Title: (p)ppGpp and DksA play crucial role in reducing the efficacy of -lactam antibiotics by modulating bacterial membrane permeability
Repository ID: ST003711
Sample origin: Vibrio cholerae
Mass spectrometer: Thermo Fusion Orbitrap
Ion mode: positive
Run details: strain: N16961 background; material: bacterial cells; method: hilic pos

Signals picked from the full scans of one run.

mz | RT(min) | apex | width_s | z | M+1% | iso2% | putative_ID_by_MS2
454.2931 | 1.37 | 1.4e7 | 7 | 1 | 23 | 3 |
480.3086 | 1.37 | 8.1e6 | 5 | 1 | 24 | 3 | LPE 18:1, C23H46NO7P [M+H]+
374.3629 | 1.37 | 4.0e6 | 7 | 1 | 23 | 2 |
426.2615 | 1.37 | 3.5e6 | 5 | 1 | 20 | 2 |
356.3523 | 1.37 | 3.0e6 | 7 | 1 | 25 | 2 |
485.3585 | 1.37 | 1.0e6 | 9 | 1 | 29 | - | C26H49N2O6+
358.3679 | 1.37 | 5.3e5 | 5 | 1 | 21 | - |
343.2956 | 1.37 | 4.6e5 | 5 | - | - | - | Lauramidopropyl betaine, C19H38N2O3 [M+H]+
400.3786 | 1.37 | 4.5e5 | 7 | 1 | 19 | - | C24H50NO3+
402.3942 | 1.37 | 3.5e5 | 7 | 1 | 27 | - |
424.2460 | 1.37 | 3.3e5 | 7 | 1 | 18 | - | LPE 14:1, C19H38NO7P [M+H]+
311.2581 | 1.37 | 2.8e5 | 7 | - | - | - |
316.3210 | 1.37 | 2.7e5 | 9 | 1 | 25 | - |
362.3266 | 1.37 | 2.5e5 | 5 | - | - | - |
288.2897 | 1.37 | 2.5e5 | 7 | - | - | - |
364.2611 | 1.37 | 2.4e5 | 5 | - | - | - |
482.3243 | 1.37 | 2.1e5 | 7 | - | - | - |
521.3352 | 1.37 | 2.0e5 | 7 | - | - | - |
372.3472 | 1.37 | 2.0e5 | 7 | - | - | - |
704.4864 | 1.37 | 1.8e5 | 7 | - | - | - |
371.3270 | 1.37 | 1.7e5 | 5 | - | - | - |
354.3367 | 1.37 | 1.6e5 | 7 | - | - | - |
306.2639 | 1.37 | 1.5e5 | 7 | 1 | 15 | - |
334.2952 | 1.37 | 1.2e5 | 5 | - | - | - |
390.3578 | 1.37 | 1.1e5 | 7 | - | - | - |
706.5025 | 1.37 | 1.1e5 | 7 | - | - | - |
272.2587 | 1.37 | 1.1e5 | 7 | - | - | - |
274.3309 | 1.37 | 1.1e5 | 7 | - | - | - |
384.2876 | 1.37 | 1.1e5 | 5 | - | - | - |
466.2928 | 1.37 | 1.0e5 | 5 | - | - | - |
412.3188 | 1.37 | 1.0e5 | 5 | - | - | - |
678.4706 | 1.37 | 9.6e4 | 7 | - | - | - |
418.3889 | 1.37 | 9.3e4 | 5 | - | - | - |
272.2951 | 1.37 | 9.1e4 | 5 | - | - | - |
274.2742 | 1.40 | 5.9e7 | 7 | 1 | 17 | 1 |
302.3056 | 1.40 | 3.5e7 | 7 | 1 | 19 | 80 |
330.3369 | 1.40 | 1.3e7 | 7 | 1 | 22 | 56 | C20H44NO2+
318.3005 | 1.40 | 9.3e6 | 7 | 1 | 19 | 2 |
346.3317 | 1.40 | 4.4e6 | 7 | 1 | 21 | 2 | C20H44NO3+
246.2429 | 1.40 | 4.2e6 | 9 | 1 | 15 | 1 | C14H32NO2+
258.2792 | 1.40 | 9.9e5 | 7 | 1 | 19 | - |
490.2330 | 1.40 | 8.0e5 | 7 | 1 | 24 | 6 |
492.2487 | 1.40 | 6.6e5 | 7 | 1 | 21 | 9 |
286.3104 | 1.40 | 4.3e5 | 7 | 1 | 19 | - |
518.2643 | 1.40 | 4.0e5 | 7 | 1 | 21 | - | C23H46KNO7P+
304.2484 | 1.40 | 2.6e5 | 7 | 1 | 18 | - |
494.3241 | 1.40 | 2.4e5 | 7 | - | - | - |
335.2540 | 1.40 | 2.1e5 | 7 | - | - | - |
288.2534 | 1.40 | 2.1e5 | 14 | 1 | 12 | - | C16H34NO3+
356.2562 | 1.40 | 1.9e5 | 7 | - | - | - |
256.2999 | 1.40 | 1.9e5 | 5 | - | - | - |
464.2174 | 1.40 | 1.9e5 | 7 | 1 | 11 | - |
244.2635 | 1.40 | 1.7e5 | 7 | - | - | - |
314.3417 | 1.40 | 1.6e5 | 7 | - | - | - |
436.2823 | 1.40 | 1.2e5 | 7 | - | - | - |
468.2720 | 1.40 | 1.1e5 | 7 | - | - | - |
474.2592 | 1.40 | 1.0e5 | 7 | - | - | - |
230.2479 | 1.43 | 1.1e6 | 7 | 1 | 18 | - |
528.1890 | 1.43 | 1.2e5 | 9 | - | - | - |
530.2048 | 1.43 | 9.6e4 | 9 | 1 | 38 | - |
140.0020 | 1.46 | 1.0e5 | 18 | - | - | - |
245.1860 | 1.49 | 9.9e4 | 18 | 1 | 12 | - |
298.0969 | 1.52 | 2.5e5 | 21 | 1 | 13 | - | 5'-methylthioadenosine, C11H15N5O3S [M+H]+
164.0931 | 1.52 | 1.3e5 | 14 | 1 | 10 | - | C7H10N5+
296.1355 | 1.55 | 1.5e6 | 23 | 1 | 13 | 1 |
112.8959 | 1.55 | 4.0e5 | 21 | - | - | - |
136.9402 | 1.55 | 2.5e5 | 30 | - | - | - |
123.0554 | 1.55 | 1.7e5 | 16 | 1 | 7 | - | C6H7N2O+
114.8928 | 1.58 | 1.4e5 | 21 | - | - | - |
331.3400 | 1.70 | 3.9e5 | 11 | - | - | - |
303.3088 | 1.72 | 9.5e5 | 11 | 1 | 8 | - |
79.0214 | 1.72 | 6.2e5 | 16 | 1 | 3 | 5 |
754.9257 | 1.75 | 1.2e5 | 9 | - | - | - |
756.9227 | 1.75 | 9.7e4 | 9 | - | - | - |
319.3036 | 1.78 | 1.9e5 | 12 | 1 | 9 | - |
311.0986 | 1.84 | 2.8e5 | 23 | 1 | 14 | - | C12H15N4O6+
168.0655 | 1.84 | 1.6e5 | 12 | 1 | 8 | - | C8H10NO3+
735.9933 | 1.93 | 2.7e5 | 42 | - | - | - |
737.9904 | 1.93 | 1.7e5 | 42 | - | - | - |
730.0021 | 1.93 | 1.4e5 | 42 | - | - | - |
733.9962 | 1.96 | 3.2e5 | 42 | - | - | - |
731.9991 | 1.96 | 2.7e5 | 42 | - | - | - |
262.2377 | 1.96 | 1.3e5 | 44 | 1 | 15 | - |
218.2116 | 1.99 | 1.5e6 | 23 | 1 | 14 | 1 |
393.2862 | 2.02 | 2.4e6 | 7 | 1 | 23 | - |
432.2383 | 2.02 | 2.0e6 | 7 | 1 | 26 | 4 |
415.2117 | 2.02 | 1.1e6 | 7 | 1 | 26 | 3 |
376.2595 | 2.02 | 3.3e5 | 7 | 1 | 24 | - |
473.2647 | 2.02 | 1.2e5 | 7 | 1 | 26 | - |
452.2773 | 2.05 | 6.8e5 | 19 | 1 | 23 | - | LPE 16:1, C21H42NO7P [M+H]+
480.3085 | 2.05 | 3.7e5 | 14 | 1 | 27 | 4 | LPE 18:1, C23H46NO7P [M+H]+
454.2930 | 2.10 | 7.6e5 | 12 | 1 | 22 | 3 | LPE 16:0, C21H44NO7P [M+H]+
426.2616 | 2.13 | 1.7e5 | 17 | 1 | 20 | - |
332.3313 | 2.16 | 6.0e5 | 10 | 1 | 26 | 3 | C23H42N [M]+
444.0568 | 2.22 | 1.5e5 | 26 | 1 | 28 | - |
605.0635 | 2.22 | 1.0e5 | 28 | 1 | 62 | 95 |
289.0411 | 2.25 | 1.0e5 | 26 | - | - | - |
713.0673 | 2.28 | 4.2e6 | 28 | 1 | 8 | 80 |
711.0703 | 2.28 | 3.5e6 | 28 | 1 | 9 | - |
717.0612 | 2.28 | 1.9e6 | 28 | 1 | 6 | 41 |
709.0732 | 2.28 | 1.8e6 | 28 | 1 | 7 | - |
338.0503 | 2.28 | 5.8e5 | 26 | - | - | - |
285.0471 | 2.28 | 5.3e5 | 26 | - | - | - |
340.0474 | 2.28 | 4.5e5 | 26 | - | - | - |
707.0759 | 2.28 | 4.4e5 | 28 | 1 | 7 | - |
283.0500 | 2.28 | 3.2e5 | 26 | - | - | - |
552.0603 | 2.28 | 3.2e5 | 26 | - | - | - |
287.0441 | 2.28 | 3.2e5 | 26 | - | - | - |
336.0532 | 2.28 | 2.8e5 | 26 | - | - | - |
553.0588 | 2.28 | 2.7e5 | 26 | - | - | - |
177.0435 | 2.28 | 2.7e5 | 26 | - | - | - |
554.0573 | 2.28 | 2.7e5 | 26 | 1 | 59 | 38 |
721.0550 | 2.28 | 2.6e5 | 28 | 1 | 6 | 23 |
179.0406 | 2.28 | 2.5e5 | 26 | - | - | - |
716.0607 | 2.28 | 2.2e5 | 28 | - | - | - |
551.0618 | 2.28 | 1.9e5 | 26 | - | - | - |
342.0444 | 2.28 | 1.8e5 | 26 | - | - | - |
499.0570 | 2.28 | 1.8e5 | 28 | - | - | - |
393.0506 | 2.28 | 1.8e5 | 26 | - | - | - |
446.0538 | 2.28 | 1.8e5 | 26 | 1 | 19 | 62 |
391.0535 | 2.28 | 1.7e5 | 26 | - | - | - |
497.0599 | 2.28 | 1.4e5 | 28 | 1 | 15 | - |
550.0632 | 2.28 | 1.4e5 | 26 | - | - | - |
501.0540 | 2.28 | 1.4e5 | 28 | 1 | 9 | 45 |
873.0751 | 2.28 | 1.2e5 | 24 | - | - | - |
874.0736 | 2.28 | 1.2e5 | 26 | - | - | - |
875.0721 | 2.28 | 1.2e5 | 21 | 1 | 63 | 43 |
872.0765 | 2.28 | 1.1e5 | 26 | - | - | - |
304.3001 | 2.36 | 3.0e6 | 10 | 1 | 22 | 2 | C21H38N [M]+
231.1704 | 2.39 | 4.3e5 | 9 | 1 | 11 | - | C11H23N2O3+
754.9258 | 2.39 | 1.3e5 | 9 | - | - | - |
756.9228 | 2.39 | 1.0e5 | 7 | - | - | - |
752.9287 | 2.39 | 9.6e4 | 9 | - | - | - |
326.1096 | 2.42 | 7.2e5 | 26 | 1 | 12 | - |
252.1092 | 2.42 | 4.3e5 | 9 | 1 | 11 | - | C10H14N5O3+
290.2690 | 2.42 | 2.1e5 | 12 | 1 | 17 | - | C16H36NO3+
775.8551 | 2.42 | 9.6e4 | 7 | - | - | - |
777.8522 | 2.42 | 9.2e4 | 7 | - | - | - |
473.2647 | 2.42 | 9.2e4 | 14 | 1 | 30 | - |
124.0395 | 2.45 | 8.6e6 | 9 | 1 | 6 | - | C6H6NO2+
136.0619 | 2.45 | 2.4e6 | 14 | 1 | 5 | - | C5H6N5+
272.1003 | 2.51 | 6.2e5 | 10 | 1 | 11 | - |
364.0654 | 2.51 | 2.4e5 | 25 | - | - | - |
273.0843 | 2.54 | 3.6e5 | 14 | 1 | 12 | - | C10H9N8O2+
138.0429 | 2.54 | 1.8e5 | 19 | 1 | 7 | - |
195.0989 | 2.54 | 1.3e5 | 19 | - | - | - |
182.1036 | 2.54 | 1.1e5 | 19 | - | - | - |
137.0459 | 2.57 | 1.3e7 | 19 | 1 | 5 | - |
159.0278 | 2.57 | 3.3e5 | 19 | 1 | 6 | - |
311.0402 | 2.57 | 2.6e5 | 16 | 1 | 11 | 8 | C10H8KN8O2+
212.9576 | 2.57 | 2.0e5 | 16 | 1 | 5 | 16 |
175.0017 | 2.60 | 4.4e6 | 18 | 1 | 6 | 8 |
302.3054 | 2.60 | 1.6e5 | 10 | 1 | 17 | - | C18H40NO2+
286.3105 | 2.60 | 1.5e5 | 10 | 1 | 17 | - | C18H40NO+
256.2999 | 2.60 | 9.0e4 | 9 | 1 | 20 | - | C17H38N+
404.1426 | 2.66 | 2.5e5 | 18 | 1 | 19 | - |
356.9653 | 2.66 | 1.1e5 | 19 | 1 | 12 | 47 |
331.1249 | 2.71 | 9.5e4 | 9 | 1 | 11 | - |
268.1042 | 2.80 | 8.0e6 | 21 | 1 | 11 | 1 | C10H14N5O4+
258.2793 | 2.83 | 2.5e6 | 11 | 1 | 17 | 1 |
269.1015 | 2.83 | 1.4e5 | 21 | 1 | 9 | - |
291.0491 | 2.86 | 3.4e5 | 21 | 1 | 11 | 7 |
288.1918 | 2.86 | 1.1e5 | 9 | 1 | 15 | - | C13H26N3O4+
274.2741 | 2.89 | 2.0e5 | 11 | 1 | 20 | - | C16H36NO2+
276.1079 | 2.95 | 8.4e6 | 7 | 1 | 12 | 1 | C11H18NO7+
314.0638 | 2.95 | 6.4e6 | 7 | 1 | 12 | 7 |
589.1643 | 2.95 | 1.5e6 | 7 | 1 | 24 | 5 |
573.1903 | 2.95 | 1.1e6 | 7 | 1 | 25 | 5 |
334.1610 | 2.95 | 1.0e6 | 9 | 1 | 14 | - |
298.0898 | 2.95 | 9.5e5 | 7 | 1 | 12 | - |
321.1657 | 2.95 | 6.4e5 | 9 | 1 | 13 | - | C13H25N2O7+
551.2083 | 2.95 | 5.3e5 | 7 | 1 | 25 | - | C22H35N2O14+
352.0196 | 2.95 | 3.7e5 | 7 | 1 | 12 | 14 |
186.0761 | 2.95 | 2.9e5 | 7 | 1 | 8 | - | C8H12NO4+
138.0550 | 2.95 | 2.0e5 | 7 | - | - | - | C7H8NO2+
425.9521 | 2.95 | 1.3e5 | 7 | 1 | 12 | 45 |
336.0456 | 2.95 | 1.2e5 | 7 | 1 | 12 | - |
387.1510 | 3.01 | 1.2e5 | 7 | - | - | - |
302.1963 | 3.10 | 9.5e6 | 7 | 1 | 17 | 1 |
233.1496 | 3.10 | 2.9e5 | 7 | 1 | 11 | - |
220.1180 | 3.10 | 2.4e5 | 7 | - | - | - | pantothenic acid, C9H17NO5 [M+H]+
258.1700 | 3.10 | 2.2e5 | 7 | - | - | - | C13H24NO4+
230.2480 | 3.16 | 7.9e6 | 7 | 1 | 15 | - |
223.0939 | 3.16 | 9.2e5 | 16 | 1 | 10 | - |
341.2911 | 3.16 | 2.4e5 | 7 | 1 | 20 | - | C18H37N4O2+
219.1339 | 3.16 | 2.0e5 | 5 | - | - | - |
290.1711 | 3.16 | 1.2e5 | 7 | 1 | 14 | - | C12H24N3O5+
402.2123 | 3.16 | 1.0e5 | 7 | 1 | 18 | - | C19H32NO8+
345.2133 | 3.16 | 9.0e4 | 9 | - | - | - | C15H29N4O5+
112.0507 | 3.19 | 1.8e6 | 18 | 1 | 6 | - |
139.0503 | 3.19 | 1.7e6 | 7 | 1 | 7 | - | Urocanic acid, C6H6N2O2 [M+H]+
150.0065 | 3.19 | 2.5e5 | 18 | 1 | 5 | 8 |
202.2166 | 3.22 | 8.4e5 | 5 | 1 | 14 | - |
288.2533 | 3.22 | 4.6e5 | 5 | - | - | - | C16H34NO3+
186.2216 | 3.22 | 1.2e5 | 7 | - | - | - |
174.1853 | 3.24 | 3.7e5 | 7 | - | - | - |
233.1748 | 3.24 | 3.6e5 | 354 | 1 | 14 | - | C12H25O4+
221.1698 | 3.24 | 2.7e5 | 9 | 2 | 23 | - |
244.2271 | 3.24 | 2.3e5 | 7 | - | - | - |
74.0966 | 3.24 | 2.0e5 | 175 | 1 | 5 | - |
441.3324 | 3.24 | 1.3e5 | 9 | 1 | 25 | - | C24H45N2O5+
130.1591 | 3.24 | 9.9e4 | 7 | - | - | - |
112.8959 | 3.27 | 4.4e5 | 62 | - | - | - |
114.8928 | 3.27 | 1.6e5 | 12 | - | - | - |
171.1492 | 3.27 | 9.1e4 | 44 | - | - | - | C9H19N2O+
202.1801 | 3.45 | 2.1e7 | 9 | 1 | 11 | 1 |
137.0458 | 3.45 | 7.3e6 | 9 | 1 | 5 | - |
380.9765 | 3.45 | 1.7e5 | 26 | 1 | 11 | 44 |
344.9999 | 3.45 | 1.3e5 | 25 | 1 | 10 | 16 |
267.0724 | 3.48 | 2.4e5 | 23 | 1 | 13 | - | C10H11N4O5+
439.3297 | 3.48 | 1.8e5 | 9 | 1 | 23 | 31 |
649.0574 | 3.48 | 1.1e5 | 21 | 1 | 26 | 46 |
269.0881 | 3.51 | 4.6e6 | 23 | 1 | 12 | 1 |
291.0699 | 3.51 | 4.8e5 | 25 | 1 | 12 | - |
202.2062 | 3.51 | 2.0e5 | 7 | - | - | - |
202.2147 | 3.51 | 1.7e5 | 7 | - | - | - |
202.1430 | 3.51 | 1.3e5 | 9 | - | - | - |
137.0593 | 3.51 | 1.2e5 | 9 | - | - | - |
559.1507 | 3.51 | 1.1e5 | 19 | 1 | 22 | - | C20H24N8NaO10+
137.0614 | 3.51 | 1.1e5 | 10 | - | - | - |
246.2427 | 3.51 | 1.1e5 | 10 | 1 | 15 | - | C14H32NO2+
203.1772 | 3.51 | 1.0e5 | 9 | 1 | 8 | - |
137.0298 | 3.51 | 9.8e4 | 12 | - | - | - |
137.0628 | 3.51 | 9.3e4 | 10 | - | - | - |
307.0440 | 3.54 | 6.6e6 | 25 | 1 | 11 | 7 |
537.1690 | 3.54 | 9.3e5 | 19 | 1 | 23 | 4 |
575.1247 | 3.54 | 7.9e5 | 21 | 1 | 21 | - | C20H24KN8O10+
305.0283 | 3.54 | 1.6e5 | 23 | 1 | 11 | - |
138.0429 | 3.54 | 1.2e5 | 21 | 1 | 6 | - |
613.0806 | 3.54 | 1.1e5 | 21 | 1 | 24 | - |
137.0459 | 3.57 | 7.6e6 | 14 | 1 | 6 | - |
285.0830 | 3.57 | 1.7e5 | 18 | 1 | 13 | - |
327.1412 | 3.62 | 5.7e5 | 23 | 1 | 13 | - |
314.1459 | 3.62 | 1.2e5 | 21 | 1 | 18 | - |
420.1375 | 3.71 | 1.2e5 | 9 | 1 | 17 | - |
458.0934 | 3.74 | 9.9e4 | 11 | 1 | 18 | 8 |
302.1964 | 3.77 | 2.8e6 | 12 | 1 | 16 | 1 |
227.9684 | 3.83 | 9.6e4 | 18 | 1 | 7 | 17 |
152.0568 | 3.86 | 2.8e6 | 19 | 1 | 6 | - |
190.0127 | 3.86 | 1.6e6 | 20 | 1 | 6 | 8 |
341.0620 | 3.86 | 9.0e4 | 16 | 1 | 14 | 8 |
174.0386 | 3.89 | 1.5e5 | 20 | 1 | 8 | - |
268.1040 | 3.89 | 1.0e5 | 23 | 1 | 13 | - | C10H14N5O4+
453.1675 | 3.89 | 9.4e4 | 7 | - | - | - |
139.0504 | 4.13 | 4.9e5 | 11 | 1 | 8 | - | Urocanic acid, C6H6N2O2 [M+H]+
114.8928 | 4.16 | 1.5e5 | 64 | - | - | - |
112.0507 | 4.19 | 4.8e5 | 21 | 1 | 4 | - |
244.0930 | 4.22 | 8.7e5 | 21 | 1 | 10 | 1 |
282.0487 | 4.22 | 3.8e5 | 21 | 1 | 10 | 8 |
487.1784 | 4.22 | 1.7e5 | 18 | 1 | 20 | - |
150.1126 | 4.27 | 5.1e5 | 11 | 1 | 7 | - |
112.8959 | 4.39 | 3.9e5 | 66 | - | - | - |
120.0809 | 4.60 | 3.6e5 | 25 | - | - | - | C8H10N+
356.1201 | 4.60 | 1.1e5 | 21 | 1 | 16 | - | C13H18N5O7+
166.0864 | 4.63 | 1.3e6 | 25 | 1 | 11 | 1 | C9H12NO2+
260.0531 | 4.63 | 2.4e5 | 16 | 1 | 10 | 7 |
86.0966 | 4.72 | 3.2e5 | 23 | 1 | 6 | - |
205.0972 | 4.72 | 1.1e5 | 23 | - | - | - | Tryptophan, C11H12N2O2 [M+H]+
132.1020 | 4.75 | 1.7e6 | 21 | 1 | 7 | - |
605.1466 | 4.90 | 4.5e5 | 14 | 1 | 21 | 7 | C20H26KN10O10+
567.1907 | 4.90 | 4.2e5 | 14 | 1 | 19 | 4 | C20H27N10O10+
306.0809 | 4.90 | 2.7e5 | 20 | 1 | 10 | - | C10H13N5NaO5+
395.9875 | 4.90 | 1.4e5 | 21 | 1 | 10 | 50 |
342.1521 | 4.90 | 1.3e5 | 16 | 1 | 12 | - |
285.0962 | 4.90 | 1.0e5 | 18 | 1 | 8 | - |
643.1024 | 4.90 | 9.5e4 | 14 | 1 | 20 | 15 |
679.0792 | 4.90 | 9.3e4 | 16 | 1 | 25 | 48 |
284.0991 | 4.93 | 6.2e6 | 18 | 1 | 11 | 1 | C10H14N5O5+
322.0551 | 4.93 | 2.8e6 | 20 | 1 | 12 | 7 | C10H13KN5O5+
152.0568 | 4.93 | 1.8e6 | 18 | 1 | 5 | - | C5H6N5O+
360.0107 | 4.93 | 1.3e5 | 21 | 1 | 12 | 16 |
244.1115 | 4.99 | 9.4e4 | 18 | - | - | - |
112.8959 | 5.16 | 4.0e5 | 61 | - | - | - |
143.1180 | 5.22 | 3.9e5 | 7 | 1 | 8 | - | C7H15N2O+
229.1547 | 5.22 | 1.2e5 | 12 | 1 | 15 | - |
118.0864 | 5.25 | 3.2e5 | 12 | 1 | 5 | - |
114.8928 | 5.25 | 1.4e5 | 61 | - | - | - |
241.2036 | 5.25 | 9.3e4 | 7 | 2 | 27 | - |
186.1601 | 5.28 | 1.6e5 | 7 | - | - | - |
133.0318 | 5.28 | 1.0e5 | 12 | - | - | - |
158.1540 | 5.31 | 1.8e6 | 7 | 1 | 10 | - |
150.0585 | 5.31 | 5.8e5 | 12 | 1 | 6 | - | Methionine, C5H11NO2S [M+H]+
137.0459 | 5.37 | 2.0e5 | 7 | - | - | - |
202.1801 | 5.37 | 1.7e5 | 7 | - | - | - |
307.0439 | 5.37 | 1.6e5 | 7 | - | - | - |
247.0579 | 5.43 | 1.8e6 | 9 | 1 | 7 | - |
285.0137 | 5.43 | 5.2e5 | 9 | - | - | - |
322.9695 | 5.43 | 3.6e5 | 9 | 1 | 7 | 15 |
306.9956 | 5.43 | 1.3e5 | 9 | - | - | - |
396.9021 | 5.43 | 1.2e5 | 20 | - | - | - |
269.0397 | 5.43 | 1.0e5 | 9 | - | - | - |
185.1649 | 5.49 | 9.9e4 | 7 | - | - | - | C10H21N2O+
118.0864 | 5.52 | 7.2e5 | 11 | 1 | 7 | - |
72.0810 | 5.52 | 1.8e5 | 11 | 1 | 4 | - |
129.1023 | 5.55 | 1.6e5 | 9 | - | - | - |
182.0813 | 5.58 | 4.7e5 | 9 | 1 | 10 | - | C9H12NO3+
116.0707 | 5.64 | 1.4e6 | 9 | 1 | 6 | - |
258.1700 | 5.64 | 3.1e5 | 9 | 1 | 15 | - | C13H24NO4+
159.1128 | 5.67 | 1.3e5 | 9 | - | - | - | C7H15N2O2+
140.0020 | 5.70 | 2.9e5 | 52 | - | - | - |
215.2230 | 5.70 | 2.1e5 | 39 | 1 | 14 | - | C11H27N4+
181.0285 | 5.73 | 2.8e5 | 53 | - | - | - |
234.9172 | 5.73 | 1.1e5 | 30 | - | - | - |
200.0230 | 5.73 | 9.0e4 | 39 | 1 | 9 | - |
203.2231 | 5.82 | 3.6e5 | 34 | 1 | 12 | - | Spermine, C10H26N4 [M+H]+
136.9403 | 5.85 | 4.8e5 | 39 | 1 | 2 | 17 |
176.8753 | 5.85 | 1.1e5 | 21 | - | - | - |
141.1135 | 5.88 | 1.3e5 | 9 | - | - | - | Methenamine, C6H12N4 [M+H]+
161.0921 | 5.93 | 1.0e5 | 9 | - | - | - |
261.1445 | 5.96 | 1.2e5 | 9 | 1 | 10 | - |
210.9406 | 5.99 | 1.7e5 | 7 | - | - | - |
768.1224 | 5.99 | 1.1e5 | 9 | 1 | 24 | - | Coenzyme a, C21H36N7O16P3S [M+H]+
680.1099 | 6.02 | 1.7e5 | 5 | - | - | - | C20H32N3O19P2+
401.0609 | 6.02 | 9.6e4 | 7 | - | - | - |
90.0551 | 6.05 | 5.9e5 | 9 | - | - | - |
608.0889 | 6.05 | 5.8e5 | 7 | 1 | 20 | - |
560.0790 | 6.05 | 4.9e5 | 7 | 1 | 17 | - | C15H24N5O14P2+
247.1289 | 6.05 | 1.8e5 | 9 | 1 | 10 | - |
684.0007 | 6.05 | 1.5e5 | 7 | - | - | - |
598.0350 | 6.05 | 1.3e5 | 7 | - | - | - |
380.1122 | 6.05 | 1.2e5 | 7 | - | - | - |
625.1155 | 6.05 | 1.0e5 | 7 | 1 | 21 | - |
223.9722 | 6.08 | 5.1e5 | 7 | - | - | - |
308.0911 | 6.08 | 3.8e5 | 9 | 1 | 10 | - |
755.1420 | 6.08 | 3.3e5 | 7 | - | - | - |
646.0448 | 6.08 | 3.2e5 | 7 | 1 | 21 | - |
186.0163 | 6.08 | 2.4e5 | 7 | - | - | - |
207.9983 | 6.08 | 2.3e5 | 7 | - | - | - |
346.0470 | 6.08 | 2.1e5 | 7 | - | - | - |
371.0254 | 6.08 | 1.6e5 | 5 | - | - | - |
104.1071 | 6.08 | 1.0e5 | 9 | - | - | - |
257.1245 | 6.08 | 9.2e4 | 9 | - | - | - | C10H17N4O4+
148.0605 | 6.11 | 3.6e7 | 7 | 1 | 5 | 1 | C5H9NO4 [M+H]+
130.0500 | 6.11 | 5.5e6 | 7 | 1 | 6 | 1 |
84.0446 | 6.11 | 9.1e5 | 7 | 1 | 4 | - | C4H6NO+
102.0551 | 6.11 | 8.9e5 | 7 | 1 | 5 | - | C4H8NO2+
217.1183 | 6.11 | 2.3e5 | 7 | - | - | - | C9H17N2O4+
880.1897 | 6.11 | 1.7e5 | 7 | 1 | 31 | - |
287.0640 | 6.11 | 1.6e5 | 7 | - | - | - |
213.0272 | 6.11 | 1.5e5 | 5 | - | - | - |
194.1176 | 6.11 | 1.5e5 | 50 | 1 | 12 | - | C11H16NO2+
149.0575 | 6.11 | 1.3e5 | 7 | - | - | - |
187.1077 | 6.11 | 1.1e5 | 7 | - | - | - |
381.0796 | 6.14 | 3.4e6 | 7 | 1 | 14 | 7 |
175.0715 | 6.14 | 2.7e6 | 7 | 1 | 7 | - |
365.1055 | 6.14 | 2.0e5 | 7 | - | - | - |
584.0890 | 6.14 | 1.3e5 | 7 | - | - | - | C15H28N3O17P2+
808.3570 | 6.14 | 1.3e5 | 7 | 1 | 36 | - |
243.1088 | 6.14 | 9.9e4 | 9 | - | - | - |
360.1500 | 6.17 | 2.8e5 | 7 | - | - | - |
120.0656 | 6.17 | 2.6e5 | 9 | 1 | 6 | - | C4H10NO3+
273.0483 | 6.17 | 1.8e5 | 5 | - | - | - |
162.0761 | 6.17 | 1.7e5 | 7 | - | - | - |
249.1081 | 6.17 | 1.6e5 | 11 | - | - | - |
332.0755 | 6.17 | 1.0e5 | 11 | - | - | - |
348.0705 | 6.20 | 9.0e5 | 11 | 1 | 11 | - |
235.0925 | 6.20 | 3.9e5 | 7 | 1 | 9 | - |
136.0619 | 6.20 | 3.0e5 | 14 | 1 | 6 | - | C5H6N5+
217.0819 | 6.20 | 2.2e5 | 7 | 1 | 7 | - | C8H13N2O5+
247.0938 | 6.20 | 1.6e5 | 21 | 1 | 12 | - | C10H11N6O2+
277.1030 | 6.20 | 1.4e5 | 9 | - | - | - |
306.1296 | 6.20 | 1.2e5 | 7 | - | - | - |
315.0589 | 6.20 | 1.2e5 | 7 | 1 | 8 | - |
173.0921 | 6.20 | 1.1e5 | 7 | - | - | - |
204.0867 | 6.23 | 3.0e5 | 9 | 1 | 8 | - | C8H14NO5+
173.0210 | 6.23 | 2.3e5 | 11 | 1 | 4 | - |
325.0432 | 6.23 | 1.8e5 | 9 | 1 | 12 | - |
217.1295 | 6.23 | 1.3e5 | 9 | - | - | - |
182.0924 | 6.23 | 1.0e5 | 7 | - | - | - |
245.1133 | 6.26 | 5.6e5 | 7 | 1 | 10 | - |
203.1027 | 6.26 | 3.1e5 | 7 | - | - | - |
275.1351 | 6.26 | 2.9e5 | 7 | - | - | - |
247.1289 | 6.26 | 1.8e5 | 9 | 1 | 12 | - |
340.0195 | 6.26 | 1.3e5 | 9 | - | - | - |
349.0544 | 6.26 | 1.2e5 | 11 | 1 | 12 | - |
306.9382 | 6.26 | 9.9e4 | 11 | - | - | - |
166.0533 | 6.26 | 9.3e4 | 11 | - | - | - |
292.1139 | 6.29 | 2.3e5 | 7 | 1 | 9 | - |
104.0707 | 6.29 | 2.0e5 | 9 | - | - | - | C4H10NO2+
150.1125 | 6.29 | 1.7e5 | 9 | - | - | - |
189.1346 | 6.29 | 1.3e5 | 9 | - | - | - | C7H17N4O2+
147.0766 | 6.32 | 1.1e6 | 11 | 1 | 6 | - | Glutamine, C5H10N2O3 [M+H]+
324.0592 | 6.32 | 3.0e5 | 9 | 1 | 10 | - |
336.9488 | 6.32 | 1.3e5 | 18 | - | - | - |
109.0285 | 6.32 | 1.2e5 | 11 | - | - | - |
122.0813 | 6.35 | 5.6e5 | 9 | 1 | 4 | - |
298.9929 | 6.35 | 4.7e5 | 14 | 1 | 6 | 7 |
133.0609 | 6.35 | 2.7e5 | 9 | 1 | 4 | - |
364.0653 | 6.35 | 2.2e5 | 11 | 1 | 12 | - |
261.0371 | 6.38 | 6.6e5 | 11 | 1 | 6 | 1 |
243.0265 | 6.38 | 5.6e5 | 11 | 1 | 7 | - | C6H12O8P+
278.0636 | 6.38 | 4.7e5 | 9 | 1 | 7 | - | C6H17NO9P+
476.0929 | 6.38 | 3.6e5 | 7 | 1 | 13 | - |
225.0159 | 6.38 | 3.4e5 | 11 | 1 | 6 | - |
189.1234 | 6.38 | 2.9e5 | 9 | 1 | 9 | - | C8H17N2O3+
127.0391 | 6.38 | 1.8e5 | 11 | 1 | 8 | - |
613.1593 | 6.38 | 1.7e5 | 9 | 1 | 25 | - |
98.9843 | 6.38 | 1.4e5 | 18 | - | - | - |
283.0190 | 6.38 | 1.2e5 | 14 | 1 | 7 | - |
521.0668 | 6.38 | 1.2e5 | 9 | - | - | - | C12H27O18P2+
